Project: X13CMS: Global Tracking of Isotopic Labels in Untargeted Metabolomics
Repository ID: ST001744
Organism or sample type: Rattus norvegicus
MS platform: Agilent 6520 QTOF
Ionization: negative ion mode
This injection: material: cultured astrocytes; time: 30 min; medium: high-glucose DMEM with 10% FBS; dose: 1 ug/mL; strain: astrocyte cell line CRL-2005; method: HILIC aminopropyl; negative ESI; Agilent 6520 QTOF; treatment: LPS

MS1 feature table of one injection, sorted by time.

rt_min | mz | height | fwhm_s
14.88 | 134.894 | 4.0e3 | 92
14.88 | 228.042 | 3.6e3 | 64
14.88 | 330.078 | 2.6e3 | 62
14.90 | 279.089 | 3.2e3 | 36
14.90 | 299.879 | 2.3e3 | 16
14.91 | 469.160 | 3.6e3 | 26
14.91 | 274.052 | 3.0e3 | 91
14.91 | 262.057 | 2.9e3 | 50
14.93 | 130.957 | 8.5e3 | 70
14.93 | 732.475 | 4.1e3 | 16
14.95 | 174.034 | 2.3e3 | 7
14.96 | 251.056 | 7.6e3 | 15
14.98 | 263.055 | 7.7e3 | 48
14.99 | 379.081 | 7.2e3 | 74
15.01 | 216.080 | 5.8e3 | 38
15.04 | 73.030 | 9.3e3 | 33
15.09 | 527.088 | 2.5e3 | 26
15.21 | 630.119 | 2.9e3 | 25
15.23 | 505.104 | 3.7e3 | 26
15.24 | 652.099 | 2.6e3 | 25
15.26 | 815.022 | 2.3e3 | 23
15.28 | 543.011 | 1.0e4 | 26
15.28 | 250.025 | 9.2e3 | 22
15.28 | 304.066 | 7.8e3 | 41
15.28 | 263.061 | 5.9e3 | 7
15.29 | 646.046 | 7.8e3 | 19
15.29 | 624.070 | 6.9e3 | 18
15.29 | 771.062 | 4.8e3 | 19
15.29 | 241.061 | 4.6e3 | 35
15.29 | 501.044 | 4.3e3 | 20
15.31 | 749.086 | 4.7e3 | 16
15.31 | 896.085 | 2.7e3 | 18
15.31 | 535.051 | 2.3e3 | 29
15.32 | 130.082 | 9.7e3 | 18
15.32 | 272.004 | 7.3e3 | 27
15.32 | 616.105 | 3.8e3 | 16
15.32 | 500.049 | 2.9e3 | 21
15.34 | 396.016 | 6.2e3 | 25
15.34 | 366.073 | 5.7e3 | 25
15.34 | 491.087 | 3.5e3 | 23
15.34 | 374.034 | 2.4e3 | 22
15.35 | 336.077 | 4.9e3 | 31
15.35 | 793.044 | 3.7e3 | 20
15.35 | 638.083 | 3.4e3 | 24
15.37 | 286.976 | 4.3e3 | 25
15.37 | 602.147 | 3.4e3 | 13
15.38 | 74.025 | 7.8e3 | 63
15.38 | 668.025 | 4.7e3 | 24
15.38 | 513.069 | 4.1e3 | 26
15.38 | 287.134 | 2.6e3 | 8
15.40 | 263.069 | 6.5e3 | 4
15.40 | 385.082 | 4.2e3 | 23
15.40 | 174.042 | 3.6e3 | 16
15.41 | 273.000 | 9.3e3 | 28
15.41 | 545.006 | 2.5e3 | 24
15.43 | 564.993 | 7.8e3 | 24
15.43 | 222.132 | 4.7e3 | 22
15.43 | 690.006 | 3.2e3 | 22
15.45 | 386.920 | 1.1e4 | 4
15.45 | 475.955 | 8.3e3 | 4
15.45 | 241.920 | 7.6e3 | 5
15.45 | 388.915 | 7.3e3 | 3
15.45 | 297.881 | 6.7e3 | 5
15.45 | 330.958 | 6.1e3 | 29
15.45 | 477.952 | 5.3e3 | 4
15.45 | 622.949 | 3.8e3 | 4
15.45 | 164.000 | 2.8e3 | 8
15.45 | 624.946 | 2.6e3 | 3
15.45 | 332.169 | 2.5e3 | 8
15.46 | 238.024 | 6.9e3 | 9
15.46 | 299.878 | 6.4e3 | 5
15.46 | 357.836 | 6.3e3 | 4
15.46 | 355.839 | 4.9e3 | 4
15.46 | 150.885 | 4.2e3 | 5
15.46 | 152.882 | 4.0e3 | 5
15.46 | 327.063 | 3.4e3 | 8
15.46 | 385.020 | 2.6e3 | 4
15.46 | 240.019 | 2.5e3 | 8
15.48 | 96.922 | 4.5e3 | 8
15.48 | 208.933 | 4.3e3 | 6
15.48 | 74.962 | 2.6e3 | 6
15.48 | 202.048 | 2.5e3 | 21
15.49 | 360.126 | 4.6e3 | 5
15.49 | 172.015 | 3.4e3 | 8
15.49 | 156.964 | 2.8e3 | 7
15.49 | 263.967 | 2.7e3 | 8
15.49 | 274.123 | 2.6e3 | 8
15.49 | 176.983 | 2.6e3 | 8
15.49 | 156.996 | 2.2e3 | 7
15.51 | 145.998 | 9.5e3 | 8
15.51 | 271.084 | 7.8e3 | 23
15.51 | 102.956 | 6.3e3 | 8
15.51 | 235.036 | 4.4e3 | 11
15.51 | 191.993 | 3.6e3 | 7
15.51 | 147.995 | 2.8e3 | 9
15.51 | 297.085 | 2.7e3 | 11
15.51 | 410.007 | 2.7e3 | 7
15.51 | 104.954 | 2.4e3 | 7
15.51 | 156.017 | 2.3e3 | 5
15.53 | 196.058 | 9.2e3 | 15
15.53 | 320.971 | 3.9e3 | 8
15.53 | 211.062 | 3.9e3 | 22
15.53 | 492.007 | 2.2e3 | 7
15.54 | 271.082 | 6.8e3 | 24
15.54 | 198.057 | 4.7e3 | 8
15.54 | 509.981 | 4.7e3 | 6
15.54 | 340.933 | 4.2e3 | 13
15.54 | 256.932 | 4.2e3 | 10
15.54 | 171.035 | 4.1e3 | 31
15.54 | 117.975 | 3.5e3 | 24
15.54 | 402.975 | 3.5e3 | 9
15.54 | 474.009 | 2.8e3 | 9
15.54 | 225.074 | 2.7e3 | 16
15.54 | 310.003 | 2.6e3 | 8
15.54 | 402.030 | 2.4e3 | 10
15.54 | 348.965 | 2.4e3 | 9
15.54 | 258.929 | 2.3e3 | 8
15.56 | 291.005 | 9.8e3 | 29
15.56 | 410.984 | 6.4e3 | 174
15.56 | 209.002 | 5.2e3 | 19
15.56 | 427.978 | 4.6e3 | 8
15.56 | 341.105 | 3.6e3 | 97
15.56 | 392.006 | 3.1e3 | 11
15.56 | 278.060 | 3.1e3 | 9
15.56 | 484.981 | 2.4e3 | 8
15.57 | 492.987 | 7.3e3 | 169
15.57 | 338.934 | 6.4e3 | 15
15.57 | 502.940 | 5.1e3 | 14
15.57 | 212.062 | 5.1e3 | 31
15.57 | 591.981 | 3.9e3 | 15
15.57 | 422.942 | 3.6e3 | 8
15.57 | 524.067 | 2.9e3 | 16
15.57 | 556.011 | 2.9e3 | 11
15.57 | 281.979 | 2.7e3 | 24
15.57 | 208.071 | 2.5e3 | 11
15.57 | 575.995 | 2.2e3 | 9
15.57 | 374.024 | 2.2e3 | 7
15.59 | 509.020 | 8.4e3 | 176
15.59 | 832.954 | 3.9e3 | 16
15.59 | 442.065 | 3.7e3 | 21
15.59 | 591.028 | 3.5e3 | 9
15.59 | 360.063 | 3.5e3 | 15
15.59 | 803.991 | 3.4e3 | 18
15.59 | 721.992 | 3.3e3 | 12
15.59 | 638.011 | 3.0e3 | 14
15.59 | 453.022 | 2.5e3 | 13
15.59 | 401.128 | 2.3e3 | 43
15.60 | 912.957 | 4.7e3 | 10
15.60 | 586.961 | 4.0e3 | 8
15.60 | 606.069 | 3.3e3 | 15
15.60 | 670.008 | 2.6e3 | 8
15.60 | 752.002 | 2.5e3 | 8
15.60 | 676.980 | 2.3e3 | 8
15.60 | 863.014 | 2.3e3 | 7
15.62 | 427.017 | 1.1e4 | 179
15.62 | 455.011 | 8.8e3 | 56
15.62 | 720.006 | 3.4e3 | 13
15.62 | 865.014 | 2.7e3 | 6
15.62 | 1052.971 | 2.5e3 | 5
15.62 | 376.066 | 2.4e3 | 12
15.62 | 538.025 | 2.3e3 | 8
15.63 | 617.024 | 2.9e3 | 18
15.63 | 509.990 | 2.7e3 | 7
15.63 | 770.067 | 2.6e3 | 22
15.63 | 444.061 | 2.5e3 | 22
15.63 | 688.071 | 2.5e3 | 13
15.63 | 884.972 | 2.4e3 | 11
15.65 | 919.996 | 5.2e3 | 5
15.65 | 750.973 | 3.7e3 | 23
15.65 | 526.062 | 3.1e3 | 21
15.65 | 996.962 | 2.8e3 | 20
15.65 | 1078.967 | 2.7e3 | 18
15.65 | 208.069 | 2.6e3 | 41
15.65 | 1008.984 | 2.5e3 | 7
15.65 | 686.009 | 2.4e3 | 13
15.65 | 756.993 | 2.3e3 | 12
15.65 | 844.981 | 2.3e3 | 7
15.67 | 701.020 | 6.9e3 | 103
15.67 | 116.068 | 4.5e3 | 38
15.67 | 883.998 | 3.4e3 | 27
15.67 | 1158.963 | 2.6e3 | 8
15.67 | 535.022 | 2.5e3 | 13
15.67 | 942.013 | 2.5e3 | 22
15.67 | 1271.977 | 2.4e3 | 7
15.67 | 704.044 | 2.3e3 | 8
15.68 | 619.018 | 7.1e3 | 79
15.68 | 198.054 | 3.7e3 | 17
15.68 | 739.995 | 3.7e3 | 158
15.68 | 801.997 | 3.1e3 | 19
15.68 | 699.026 | 2.9e3 | 30
15.68 | 663.052 | 2.8e3 | 8
15.68 | 856.496 | 2.6e3 | 5
15.70 | 783.026 | 3.1e3 | 44
15.70 | 842.975 | 2.8e3 | 19
15.70 | 860.011 | 2.4e3 | 8
15.70 | 752.011 | 2.3e3 | 8
15.71 | 537.014 | 8.5e3 | 83
15.71 | 499.053 | 2.7e3 | 15
15.71 | 1254.977 | 2.5e3 | 8
15.71 | 1336.980 | 2.3e3 | 10
15.73 | 1218.996 | 2.8e3 | 5
15.73 | 926.981 | 2.6e3 | 11
15.73 | 670.010 | 2.3e3 | 15
15.74 | 786.018 | 2.8e3 | 11
15.74 | 843.974 | 2.4e3 | 14
15.74 | 690.065 | 2.3e3 | 14
15.74 | 815.504 | 2.3e3 | 5
15.76 | 337.233 | 3.1e3 | 64
15.76 | 839.002 | 3.1e3 | 7
15.76 | 591.039 | 2.8e3 | 30
15.76 | 1322.980 | 2.7e3 | 14
15.78 | 171.031 | 3.4e3 | 8
15.78 | 1257.992 | 2.8e3 | 8
15.78 | 1359.988 | 2.7e3 | 11
15.78 | 608.063 | 2.6e3 | 18
15.78 | 1024.009 | 2.4e3 | 8
15.78 | 1183.484 | 2.3e3 | 6
15.79 | 1089.979 | 3.4e3 | 20
15.81 | 1307.991 | 2.7e3 | 5
15.81 | 1063.507 | 2.6e3 | 23
15.81 | 1036.010 | 2.5e3 | 6
15.81 | 1190.010 | 2.4e3 | 14
15.82 | 903.996 | 4.2e3 | 161
15.82 | 1260.002 | 2.8e3 | 10
15.82 | 962.511 | 2.7e3 | 10
15.82 | 1268.005 | 2.4e3 | 14
15.82 | 1118.004 | 2.4e3 | 16
15.84 | 1090.489 | 2.7e3 | 10
15.84 | 973.511 | 2.7e3 | 6
15.84 | 1418.997 | 2.5e3 | 50
15.84 | 1145.504 | 2.5e3 | 13
15.85 | 1172.994 | 2.7e3 | 23
15.85 | 1359.507 | 2.6e3 | 9
15.85 | 898.007 | 2.4e3 | 8
15.87 | 1335.987 | 3.4e3 | 16
15.87 | 1413.002 | 2.8e3 | 8
15.87 | 1320.010 | 2.7e3 | 11
15.87 | 814.488 | 2.4e3 | 16
15.88 | 1068.001 | 3.3e3 | 126
15.88 | 1416.987 | 2.5e3 | 12
15.88 | 1104.507 | 2.5e3 | 19
15.90 | 1213.993 | 3.0e3 | 22
15.90 | 417.049 | 2.9e3 | 26
15.90 | 1241.002 | 2.9e3 | 5
15.90 | 1421.991 | 2.4e3 | 7
15.92 | 1022.035 | 3.4e3 | 22
15.92 | 1106.011 | 2.7e3 | 9
15.92 | 1096.519 | 2.5e3 | 8
15.92 | 1351.003 | 2.4e3 | 8
15.92 | 1487.985 | 2.3e3 | 8
15.92 | 1324.981 | 2.2e3 | 19
15.93 | 909.524 | 4.8e3 | 105
15.93 | 1453.013 | 4.3e3 | 97
15.93 | 1306.987 | 4.1e3 | 123
15.95 | 924.978 | 2.8e3 | 25
15.95 | 865.025 | 2.6e3 | 17
15.95 | 940.505 | 2.6e3 | 19
15.95 | 617.024 | 2.5e3 | 8
15.95 | 911.514 | 2.4e3 | 27
15.96 | 744.505 | 2.6e3 | 53
15.96 | 1269.005 | 2.4e3 | 25
15.96 | 1506.003 | 2.4e3 | 8
15.96 | 1404.007 | 2.3e3 | 5
15.98 | 1044.521 | 3.3e3 | 75
15.98 | 880.521 | 3.1e3 | 15
15.98 | 1318.512 | 3.0e3 | 18
15.98 | 891.515 | 2.9e3 | 49
15.98 | 1239.013 | 2.7e3 | 7
15.98 | 837.078 | 2.4e3 | 15
15.98 | 1473.003 | 2.3e3 | 18
15.99 | 1148.996 | 5.3e3 | 138
15.99 | 1428.987 | 3.9e3 | 128
15.99 | 1074.027 | 3.1e3 | 79
15.99 | 202.047 | 2.8e3 | 13
15.99 | 1293.002 | 2.6e3 | 16
15.99 | 1228.012 | 2.5e3 | 11
15.99 | 1297.004 | 2.5e3 | 17
15.99 | 1220.005 | 2.4e3 | 14
15.99 | 1513.002 | 2.4e3 | 32
15.99 | 1282.982 | 2.3e3 | 22
16.01 | 826.507 | 5.1e3 | 127
16.01 | 718.035 | 3.4e3 | 108
16.01 | 1331.007 | 3.3e3 | 96
16.01 | 1214.001 | 3.2e3 | 25
16.01 | 1255.999 | 2.4e3 | 21
16.01 | 1008.989 | 2.3e3 | 8
16.01 | 1227.484 | 2.3e3 | 6
16.02 | 891.014 | 5.3e3 | 91
16.02 | 1114.525 | 4.4e3 | 83
16.02 | 171.031 | 3.2e3 | 7
16.02 | 1322.012 | 2.6e3 | 33
16.02 | 1185.513 | 2.4e3 | 9
16.02 | 1412.503 | 2.3e3 | 6
16.04 | 1043.532 | 7.8e3 | 76
16.04 | 1096.017 | 4.6e3 | 89
16.04 | 1383.004 | 3.5e3 | 71
16.04 | 212.058 | 3.4e3 | 40
16.04 | 1062.006 | 3.2e3 | 90
16.04 | 1511.991 | 3.1e3 | 97
16.04 | 1359.506 | 2.9e3 | 10
16.04 | 869.033 | 2.6e3 | 29
16.04 | 1503.994 | 2.4e3 | 6
16.06 | 850.013 | 5.6e3 | 95
16.06 | 1346.991 | 5.1e3 | 125
16.06 | 1318.006 | 4.8e3 | 109
16.06 | 1429.988 | 3.6e3 | 119
16.06 | 1014.517 | 3.2e3 | 55
16.06 | 703.004 | 3.0e3 | 85
16.06 | 1371.522 | 2.9e3 | 40
16.06 | 1485.003 | 2.6e3 | 14
16.07 | 1166.021 | 7.8e3 | 97
16.07 | 963.031 | 4.6e3 | 83
16.07 | 1137.012 | 4.3e3 | 81
16.07 | 1277.515 | 4.0e3 | 82
16.07 | 839.007 | 3.6e3 | 116
16.07 | 1075.519 | 3.1e3 | 89
16.07 | 1524.003 | 2.9e3 | 55
16.07 | 1254.457 | 2.6e3 | 10
16.07 | 1495.009 | 2.5e3 | 47
16.07 | 1476.994 | 2.5e3 | 32
16.07 | 1137.516 | 2.5e3 | 23
16.09 | 785.003 | 7.6e3 | 134
16.09 | 799.034 | 7.3e3 | 139
16.09 | 949.513 | 7.0e3 | 100
16.09 | 1126.032 | 6.6e3 | 95
16.09 | 1073.012 | 6.5e3 | 109
16.09 | 973.014 | 4.9e3 | 90
16.09 | 1230.989 | 4.2e3 | 139
16.09 | 1033.031 | 3.2e3 | 23
16.09 | 502.939 | 2.4e3 | 12
16.10 | 1114.009 | 5.8e3 | 111
16.10 | 1060.989 | 5.5e3 | 141
16.10 | 921.016 | 5.0e3 | 106
16.10 | 809.013 | 4.7e3 | 87
16.10 | 1359.000 | 4.4e3 | 105
16.10 | 1266.995 | 4.0e3 | 131
16.10 | 1384.005 | 2.5e3 | 21
16.10 | 1443.012 | 2.3e3 | 10
16.12 | 1154.016 | 8.1e3 | 95
16.12 | 1289.029 | 7.7e3 | 77
16.12 | 1195.009 | 7.3e3 | 101
16.12 | 797.517 | 4.6e3 | 19
16.12 | 1290.015 | 4.4e3 | 98
16.12 | 1305.984 | 4.4e3 | 129
16.12 | 1248.529 | 4.3e3 | 69
16.12 | 1289.532 | 3.6e3 | 44
16.12 | 1401.003 | 3.2e3 | 96
16.12 | 1318.511 | 3.2e3 | 41
16.12 | 1336.984 | 3.1e3 | 127
16.12 | 554.034 | 3.1e3 | 40
16.12 | 1535.019 | 2.9e3 | 38
16.12 | 1348.502 | 2.8e3 | 8
16.12 | 1342.005 | 2.6e3 | 30
16.14 | 1072.019 | 1.1e4 | 89
16.14 | 950.009 | 7.1e3 | 123
16.14 | 1371.022 | 5.7e3 | 90
16.14 | 1014.017 | 5.4e3 | 84
16.14 | 768.012 | 4.3e3 | 90
16.14 | 1126.524 | 3.0e3 | 42
16.14 | 1096.518 | 2.7e3 | 29
16.14 | 1172.478 | 2.7e3 | 6
16.14 | 1008.496 | 2.6e3 | 8
16.14 | 1274.007 | 2.5e3 | 40
16.14 | 1473.009 | 2.5e3 | 20
16.15 | 838.016 | 1.1e4 | 115
16.15 | 920.531 | 8.8e3 | 75
16.15 | 909.012 | 7.1e3 | 124
16.15 | 1031.514 | 7.1e3 | 93
16.15 | 867.510 | 6.5e3 | 126
16.15 | 1248.017 | 6.5e3 | 102
16.15 | 838.524 | 5.3e3 | 98
16.15 | 1238.013 | 3.4e3 | 81
16.15 | 1278.527 | 3.1e3 | 43
16.15 | 1413.011 | 3.1e3 | 59
16.15 | 932.516 | 3.0e3 | 51
16.15 | 1265.493 | 3.0e3 | 31
16.15 | 973.516 | 3.0e3 | 52
16.15 | 1394.985 | 2.9e3 | 112
16.15 | 92.928 | 2.4e3 | 11
16.15 | 1424.002 | 2.4e3 | 9
16.15 | 1284.992 | 2.4e3 | 9
16.15 | 1157.521 | 2.3e3 | 4
16.17 | 1002.532 | 8.2e3 | 74
16.17 | 1207.529 | 5.0e3 | 75
16.17 | 1183.495 | 3.5e3 | 117
16.17 | 1431.002 | 3.1e3 | 69
16.17 | 1465.004 | 3.0e3 | 41
16.17 | 1156.021 | 2.9e3 | 83
16.17 | 1523.001 | 2.9e3 | 57
16.17 | 1458.995 | 2.6e3 | 34
16.17 | 1593.993 | 2.3e3 | 6
16.18 | 879.527 | 7.9e3 | 94
16.18 | 1195.515 | 4.8e3 | 99
16.18 | 985.999 | 3.7e3 | 145
16.18 | 1372.013 | 3.4e3 | 84
16.18 | 1227.009 | 2.9e3 | 56
16.18 | 1483.009 | 2.6e3 | 32
16.18 | 1445.011 | 2.6e3 | 21
16.18 | 996.958 | 2.4e3 | 12
16.18 | 939.512 | 2.3e3 | 7
